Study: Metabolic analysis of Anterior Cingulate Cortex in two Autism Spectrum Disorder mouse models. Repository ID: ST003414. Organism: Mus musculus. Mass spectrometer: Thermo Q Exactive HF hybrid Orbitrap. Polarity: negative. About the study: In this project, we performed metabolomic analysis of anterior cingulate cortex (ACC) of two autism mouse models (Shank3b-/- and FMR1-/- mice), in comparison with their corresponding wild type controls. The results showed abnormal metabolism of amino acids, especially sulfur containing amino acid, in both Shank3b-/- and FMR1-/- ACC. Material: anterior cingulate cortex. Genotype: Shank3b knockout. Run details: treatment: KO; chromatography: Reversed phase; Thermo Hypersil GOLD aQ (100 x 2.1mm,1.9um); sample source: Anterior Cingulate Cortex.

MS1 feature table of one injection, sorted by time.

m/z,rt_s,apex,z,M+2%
613.118,725,1.3e5,-,-
569.112,725,1.1e5,-,-
161.936,725,1.1e6,1,-
306.046,725,1.1e6,-,-
543.298,725,8.0e5,1,-
218.959,725,5.5e5,-,-
217.962,725,2.7e5,-,-
333.087,725,2.7e5,-,-
115.917,725,2.0e5,-,-
776.695,725,1.5e5,-,-
305.050,726,7.9e5,-,-
334.084,726,3.9e5,-,-
242.962,726,2.4e5,-,-
197.023,726,1.8e5,-,-
1164.795,726,1.3e5,-,-
776.527,726,1.2e5,3,-
244.955,727,1.1e6,-,-
203.947,727,9.7e5,-,-
214.860,727,5.1e5,-,-
297.048,727,3.5e5,1,-
235.040,727,3.3e5,-,-
283.102,727,2.9e5,-,-
331.250,727,2.7e5,-,-
228.947,727,2.7e5,-,-
205.943,727,2.6e5,-,-
239.127,727,2.1e5,-,-
140.931,727,2.0e5,-,-
215.166,727,1.9e5,-,-
150.024,727,1.7e5,-,-
173.028,727,1.6e5,-,-
239.034,727,1.3e5,-,-
344.881,727,1.3e5,-,-
259.050,727,1.2e5,-,-
230.939,727,1.2e6,-,-
218.853,727,2.8e5,-,-
238.038,727,1.4e5,-,-
353.234,727,8.6e5,1,-
287.224,727,7.9e5,1,-
289.032,727,1.3e5,-,-
115.923,728,3.1e5,-,-
116.934,728,1.2e5,-,-
287.039,728,1.5e5,-,-
148.028,728,1.3e5,-,-
132.901,728,1.3e5,-,-
278.050,728,1.3e5,-,-
321.058,729,1.4e5,-,-
351.219,729,5.2e5,-,-
381.266,729,1.8e5,-,-
223.135,729,1.3e5,-,-
115.945,730,2.7e5,-,-
116.953,730,1.5e5,-,-
454.228,730,1.2e5,-,-
932.036,730,1.1e5,-,-
213.150,731,1.4e5,-,-
275.058,731,4.6e5,-,-
115.943,731,4.3e5,-,-
173.955,731,4.1e5,-,-
194.031,731,2.3e5,-,-
257.974,731,1.6e5,-,-
274.062,731,1.5e5,-,-
192.035,731,1.3e5,-,-
290.070,731,1.1e5,-,-
208.922,732,2.0e5,-,-
175.952,732,1.8e5,-,-
377.201,732,1.2e5,-,-
169.124,732,1.3e5,-,-
224.028,733,6.1e5,-,-
844.028,733,3.3e5,-,-
189.037,733,1.5e5,-,-
323.154,733,1.4e5,-,-
240.059,733,3.1e5,-,-
1206.186,733,2.4e5,-,-
993.625,733,2.3e5,-,-
156.945,733,2.3e5,-,-
241.057,733,2.2e5,-,-
221.033,733,1.2e5,-,-
934.703,733,6.3e5,3,-
885.456,733,5.0e5,-,-
225.026,733,4.5e5,-,-
931.989,733,4.2e5,-,-
844.078,733,4.2e5,-,-
993.333,733,4.0e5,-,-
986.397,733,3.7e5,-,-
993.095,733,3.6e5,-,-
993.036,733,3.6e5,-,-
307.160,733,2.6e5,-,-
1206.402,733,2.5e5,-,-
887.769,733,2.5e5,-,-
804.029,733,2.3e5,-,-
1299.281,733,2.2e5,-,-
936.980,733,2.1e5,-,-
1206.473,733,2.0e5,-,-
1402.643,733,1.9e5,-,-
934.760,734,7.2e5,-,-
989.805,734,6.8e5,-,-
993.271,734,5.8e5,-,-
931.597,734,5.2e5,2,-
841.433,734,4.6e5,-,-
888.452,734,4.2e5,-,-
988.805,734,3.8e5,-,-
133.924,734,3.4e5,-,-
882.459,734,3.2e5,-,-
888.504,734,3.2e5,-,-
841.534,734,3.2e5,-,-
841.082,734,3.1e5,-,-
1122.445,734,3.0e5,-,-
843.979,734,2.8e5,-,-
1125.641,734,2.8e5,-,-
1048.109,734,2.6e5,-,-
266.018,734,2.6e5,-,-
887.874,734,2.5e5,-,-
1299.434,734,2.2e5,-,-
1125.572,734,2.1e5,-,-
996.737,734,2.0e5,-,-
883.300,734,1.6e5,-,-
838.388,734,8.6e5,-,-
934.871,734,8.5e5,-,-
885.667,734,7.8e5,-,-
885.720,734,7.4e5,-,-
885.878,734,7.1e5,-,-
931.653,734,6.8e5,-,-
1051.919,734,6.6e5,-,-
1051.856,734,6.5e5,-,-
1122.113,734,6.3e5,-,-
986.575,734,6.2e5,-,-
986.752,734,6.1e5,-,-
935.094,734,5.8e5,-,-
838.487,734,5.8e5,-,-
1051.981,734,5.4e5,-,-
986.927,734,4.9e5,-,-
990.159,734,4.9e5,-,-
1051.729,734,4.9e5,2,-
1121.847,734,4.6e5,-,-
882.882,734,4.5e5,-,-
838.688,734,4.5e5,-,-
838.437,734,4.1e5,-,-
798.368,734,4.1e5,-,-
762.125,734,4.1e5,-,-
801.127,734,3.9e5,-,-
1202.049,734,3.9e5,-,-
1202.335,734,3.8e5,-,-
801.222,734,3.6e5,-,-
1052.170,734,3.5e5,-,-
1118.184,734,3.1e5,-,-
989.686,734,3.0e5,-,-
1055.224,734,2.9e5,-,-
996.622,734,2.9e5,-,-
986.985,734,2.7e5,-,-
1202.551,734,2.6e5,-,-
1051.604,734,2.6e5,-,-
764.621,734,2.4e5,-,-
1402.808,734,2.4e5,-,-
841.632,734,2.4e5,-,-
844.383,734,2.3e5,-,-
990.335,734,2.2e5,-,-
1295.131,734,2.0e5,-,-
933.816,734,2.0e5,-,-
935.424,734,2.0e5,-,-
931.428,734,1.9e5,-,-
310.240,734,1.8e5,-,-
211.135,734,1.7e5,-,-
220.036,734,1.5e5,-,-
209.119,734,1.4e5,-,-
885.773,735,9.5e5,-,-
882.618,735,9.0e5,-,-
882.672,735,8.5e5,-,-
841.334,735,8.3e5,-,-
934.927,735,8.2e5,-,-
1048.299,735,8.2e5,-,-
986.633,735,8.1e5,-,-
934.816,735,8.0e5,-,-
885.614,735,8.0e5,-,-
838.588,735,8.0e5,-,-
986.516,735,7.7e5,-,-
986.456,735,7.4e5,-,-
1048.361,735,7.2e5,-,-
990.040,735,7.0e5,-,-
931.764,735,7.0e5,-,-
885.509,735,6.6e5,-,-
882.565,735,6.5e5,-,-
1051.793,735,6.2e5,-,-
986.810,735,6.0e5,-,-
1121.979,735,6.0e5,-,-
841.384,735,5.8e5,-,-
882.830,735,5.8e5,-,-
841.233,735,5.6e5,-,-
990.100,735,5.3e5,-,-
938.145,735,5.2e5,-,-
798.512,735,5.2e5,-,-
989.745,735,5.1e5,-,-
888.715,735,5.0e5,-,-
986.870,735,4.9e5,-,-
888.664,735,4.9e5,-,-
801.271,735,4.8e5,-,-
801.032,735,4.7e5,3,-
993.448,735,4.7e5,-,-
838.738,735,4.4e5,-,-
1122.181,735,4.4e5,-,-
888.769,735,4.2e5,-,-
1294.824,735,4.2e5,-,-
885.983,735,4.1e5,-,-
838.287,735,4.1e5,2,-
931.487,735,4.0e5,3,-
937.922,735,3.9e5,3,-
885.931,735,3.9e5,-,-
1198.343,735,3.8e5,-,-
1118.451,735,3.8e5,-,-
1118.648,735,3.8e5,-,-
764.712,735,3.8e5,-,-
1118.385,735,3.6e5,-,-
882.407,735,3.3e5,-,-
933.871,735,3.3e5,-,-
1126.040,735,3.2e5,-,-
1202.621,735,3.2e5,-,-
798.607,735,3.2e5,-,-
1402.723,735,3.1e5,-,-
882.353,735,3.0e5,-,-
379.217,735,3.0e5,-,-
1402.977,735,3.0e5,-,-
1299.202,735,2.8e5,-,-
1048.737,735,2.8e5,-,-
800.983,735,2.7e5,3,-
1294.669,735,2.7e5,-,-
883.511,735,2.7e5,-,-
1198.056,735,2.6e5,-,-
798.322,735,2.5e5,-,-
1206.259,735,2.4e5,-,-
1121.709,735,2.4e5,3,-
933.982,735,2.2e5,-,-
888.979,735,2.1e5,-,-
1290.446,735,1.7e5,-,-
1299.044,735,1.6e5,-,-
764.848,735,1.4e5,-,-
885.561,735,8.6e5,-,-
216.039,735,8.3e5,-,-
931.709,735,7.6e5,-,-
1052.044,735,6.7e5,-,-
986.693,735,6.2e5,-,-
938.089,735,6.1e5,-,-
990.217,735,6.1e5,-,-
798.464,735,5.9e5,-,-
131.945,735,5.6e5,-,-
353.234,735,5.3e5,-,-
1048.236,735,5.2e5,-,-
888.558,735,5.0e5,-,-
931.932,735,4.8e5,-,-
931.541,735,4.8e5,3,-
841.484,735,4.7e5,-,-
934.650,735,4.6e5,3,-
993.153,735,4.4e5,-,-
1048.486,735,4.4e5,-,-
1202.408,735,4.3e5,-,-
885.404,735,4.2e5,-,-
1202.193,735,3.9e5,-,-
1055.289,735,3.9e5,-,-
988.983,735,3.6e5,-,-
1198.270,735,3.5e5,-,-
844.179,735,3.5e5,-,-
798.417,735,3.4e5,-,-
801.079,735,3.3e5,3,-
932.043,735,3.1e5,-,-
993.566,735,3.1e5,-,-
882.935,735,2.9e5,-,-
1295.055,735,2.9e5,-,-
1125.974,735,2.8e5,-,-
941.142,735,2.7e5,-,-
762.169,735,2.5e5,-,-
309.208,735,2.3e5,-,-
891.502,735,2.3e5,-,-
153.016,735,2.2e5,-,-
930.815,735,2.2e5,-,-
762.214,735,2.1e5,-,-
841.033,735,2.1e5,-,-
1201.980,735,2.0e5,-,-
132.013,735,1.7e5,-,-
152.020,735,1.6e5,-,-
1052.294,735,1.5e5,-,-
100.926,735,1.0e6,-,-
989.982,735,8.8e5,-,-
841.183,735,6.6e5,-,-
989.864,735,6.4e5,-,-
838.538,735,6.0e5,-,-
801.174,735,5.8e5,-,-
1055.478,735,5.7e5,-,-
990.276,735,5.4e5,-,-
1052.106,735,5.1e5,-,-
838.336,735,4.9e5,-,-
1048.424,735,4.8e5,-,-
882.778,735,4.7e5,-,-
841.133,735,4.1e5,-,-
885.351,735,3.9e5,-,-
1055.602,735,3.9e5,-,-
1202.266,735,3.7e5,-,-
838.638,735,3.7e5,-,-
1055.725,735,3.4e5,-,-
935.205,735,3.4e5,-,-
992.974,735,3.1e5,-,-
935.260,735,3.1e5,-,-
888.399,735,2.9e5,-,-
801.459,735,2.8e5,-,-
1206.543,735,2.8e5,-,-
934.592,735,2.8e5,-,-
840.383,735,2.7e5,-,-
1118.519,735,2.7e5,-,-
280.062,735,2.6e5,-,-
798.702,735,2.6e5,-,-
1055.164,735,2.5e5,2,-
267.014,735,2.5e5,-,-
1299.123,735,2.2e5,-,-
1198.198,735,2.2e5,-,-
1403.060,735,2.2e5,-,-
937.146,735,2.1e5,-,-
1117.985,735,2.1e5,3,-
376.217,735,2.0e5,-,-
1198.128,735,1.9e5,-,-
1055.034,735,1.6e5,-,-
201.150,735,1.6e5,-,-
377.234,735,1.2e5,-,-
989.923,736,8.0e5,-,-
841.283,736,6.8e5,-,-
885.826,736,5.7e5,-,-
937.979,736,5.3e5,-,-
1048.173,736,4.9e5,-,-
1125.843,736,4.6e5,-,-
1125.775,736,4.4e5,-,-
938.033,736,4.3e5,-,-
993.388,736,4.2e5,-,-
1402.895,736,4.1e5,-,-
844.229,736,3.8e5,-,-
1125.906,736,3.7e5,-,-
1055.540,736,3.6e5,-,-
1121.911,736,3.3e5,3,-
764.803,736,3.3e5,-,-
1050.732,736,3.0e5,-,-
1206.615,736,2.8e5,-,-
841.585,736,2.7e5,-,-
992.214,736,2.6e5,-,-
803.980,736,2.4e5,-,-
101.925,736,2.4e5,-,-
937.812,736,2.4e5,2,-
1129.703,736,2.3e5,-,-
996.797,736,2.2e5,-,-
996.561,736,2.1e5,-,-
333.208,736,1.8e5,-,-
201.958,736,1.8e5,-,-
996.445,736,1.7e5,-,-
188.040,736,1.6e5,-,-
882.724,736,7.1e5,-,-
935.150,736,6.6e5,-,-
798.559,736,4.9e5,-,-
882.513,736,4.6e5,-,-
1055.413,736,4.5e5,-,-
1122.313,736,4.3e5,-,-
1048.611,736,4.2e5,-,-
1202.121,736,3.9e5,-,-
897.597,736,3.5e5,-,-
937.866,736,3.5e5,3,-
1118.119,736,3.2e5,-,-
1051.667,736,3.1e5,-,-
421.119,736,3.1e5,-,-
897.427,736,3.1e5,3,-
1125.707,736,2.9e5,-,-
935.813,736,2.1e5,-,-
1198.486,736,2.1e5,-,-
986.338,736,2.1e5,-,-
232.976,736,2.0e5,-,-
1124.645,736,1.7e5,-,-
798.272,736,1.7e5,-,-
279.128,736,1.6e5,-,-
217.004,737,8.7e5,-,-
1346.897,737,4.9e5,1,-
888.610,737,4.1e5,-,-
844.129,737,3.7e5,-,-
1118.252,737,3.4e5,-,-
933.927,737,3.3e5,-,-
1202.480,737,3.2e5,-,-
886.035,737,2.8e5,-,-
1051.542,737,2.8e5,-,-
888.874,737,2.7e5,-,-
941.196,737,2.7e5,-,-
230.055,737,2.5e5,-,-
1118.048,737,2.2e5,-,-
1124.511,737,1.8e5,-,-
310.025,737,1.7e5,-,-
1077.116,737,1.5e5,-,-
993.506,737,5.1e5,-,-
993.213,737,4.6e5,-,-
1055.352,737,4.2e5,-,-
1206.330,737,2.9e5,-,-
1294.746,737,2.9e5,-,-
297.048,737,2.8e5,-,-
1126.109,737,2.5e5,-,-
888.822,737,2.5e5,-,-
844.280,737,2.4e5,-,-
769.367,737,2.3e5,-,-
1124.709,737,2.1e5,-,-
1077.316,737,2.1e5,-,-
992.387,737,1.8e5,-,-
247.059,737,1.7e5,-,-
311.022,737,1.4e5,-,-
